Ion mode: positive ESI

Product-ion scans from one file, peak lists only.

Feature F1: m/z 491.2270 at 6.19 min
343.1042	14
382.2220	34
391.1744	27
413.1590	14
491.2270	100

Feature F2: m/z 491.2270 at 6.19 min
127.0391	36
173.0958	49
359.1483	100

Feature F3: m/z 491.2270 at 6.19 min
173.0957	61
359.1474	100

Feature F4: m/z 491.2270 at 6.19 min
92.0289	100
359.1501	83

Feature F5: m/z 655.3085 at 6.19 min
655.3085	100

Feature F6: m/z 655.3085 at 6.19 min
272.0644	100
279.0374	47
423.0815	88
655.3104	85

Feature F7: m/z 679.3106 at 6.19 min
655.3085	93
656.3099	28
679.3106	100

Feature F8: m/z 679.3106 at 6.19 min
279.0380	54
393.0694	63
411.0811	54
640.3040	100
640.8034	84

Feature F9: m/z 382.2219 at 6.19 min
277.1438	100

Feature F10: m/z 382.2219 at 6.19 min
92.0256	100
277.1423	71

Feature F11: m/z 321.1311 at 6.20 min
276.0490	21
299.1494	100
300.1522	15
316.1755	92
317.1761	20
321.1312	93

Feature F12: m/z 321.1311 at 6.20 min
79.0217	10
84.9601	16
102.9704	5
162.9735	7
180.9841	21
182.9806	9
242.9844	10
321.1313	100

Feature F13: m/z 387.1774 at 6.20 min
92.0291	29
154.9847	37
266.9112	37
387.1788	100

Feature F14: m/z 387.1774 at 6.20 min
308.9042	21
387.1763	100

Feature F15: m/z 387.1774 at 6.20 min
266.9125	38
387.1782	100

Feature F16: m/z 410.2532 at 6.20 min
410.2531	100

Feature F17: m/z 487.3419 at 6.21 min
469.3309	100
487.3408	39

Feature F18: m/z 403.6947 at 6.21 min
400.1931	29
401.1951	6
403.6947	100

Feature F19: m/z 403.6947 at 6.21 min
92.0276	57
98.9752	41
176.9888	59
194.9993	100
237.0097	59

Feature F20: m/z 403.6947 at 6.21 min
92.0257	88
176.9890	100
194.9997	93
237.0096	72

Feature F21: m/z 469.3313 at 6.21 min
92.0277	64
469.3299	100

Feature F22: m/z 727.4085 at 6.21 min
79.0217	100
92.0294	16

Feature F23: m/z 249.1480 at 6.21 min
162.9733	9
167.0128	13
171.9930	10
173.0302	4
176.0088	18
177.0064	4
178.9457	3
180.0444	8
182.0226	6
182.9852	6
186.9562	6
191.9776	18
195.0876	4
195.9487	12
196.0168	5
199.9879	23
204.0002	47
208.0393	6
208.9804	5
210.0175	6
217.0146	4
218.9756	3
219.0101	16
219.9725	33
221.0056	6
221.9736	3
223.9435	29
223.9882	4
227.9827	11
236.9752	33
238.9707	4
240.9875	100
241.9907	6
242.9830	9
245.0267	15
247.0049	11

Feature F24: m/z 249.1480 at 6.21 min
88.9525	48
184.9772	44
187.0013	71
188.9969	57
249.1476	100

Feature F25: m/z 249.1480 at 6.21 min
184.9765	31
187.0015	33
188.9975	51
249.1478	100

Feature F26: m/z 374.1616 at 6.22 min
373.1581	100
374.1616	23

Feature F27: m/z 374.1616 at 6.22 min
374.1607	100

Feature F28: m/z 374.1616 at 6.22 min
225.8859	45
313.8848	35
374.1619	100

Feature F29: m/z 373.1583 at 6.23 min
373.1585	100

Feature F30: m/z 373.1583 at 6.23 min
92.0252	6
122.0269	13
123.1044	15
156.0437	6
172.0759	12
373.1582	100

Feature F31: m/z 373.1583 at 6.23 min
123.1037	10
373.1568	100

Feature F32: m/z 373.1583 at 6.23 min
92.0285	17
123.1043	14
373.1577	100

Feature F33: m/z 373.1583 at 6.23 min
92.0272	53
373.1574	100

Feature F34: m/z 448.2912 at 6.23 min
136.0618	100
448.2920	53

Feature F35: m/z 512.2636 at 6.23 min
448.2918	65
449.2939	14
512.2637	100

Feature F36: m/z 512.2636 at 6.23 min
92.0286	36
132.0806	100
512.2610	67

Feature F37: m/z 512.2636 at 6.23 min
132.0806	100
512.2620	57

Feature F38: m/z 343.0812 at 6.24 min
162.9734	10
167.0129	12
171.9930	9
176.0089	15
180.0445	7
182.0227	6
182.9852	7
186.9563	6
191.9776	16
195.9488	13
199.9879	24
204.0003	51
208.0394	6
210.0176	6
219.0101	16
219.9726	33
221.0056	7
223.9436	30
227.9827	12
236.9753	33
240.9875	100
241.9908	6
242.9830	10
245.0267	15
247.0050	12
255.9628	7
256.9598	23
264.9702	27
273.9626	28
275.9583	9
282.0142	20
299.9624	5
301.9576	94
302.9600	9
303.9525	8
319.0016	26

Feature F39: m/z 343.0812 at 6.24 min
343.0812	100

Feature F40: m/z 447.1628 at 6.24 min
429.1514	16
447.1618	100
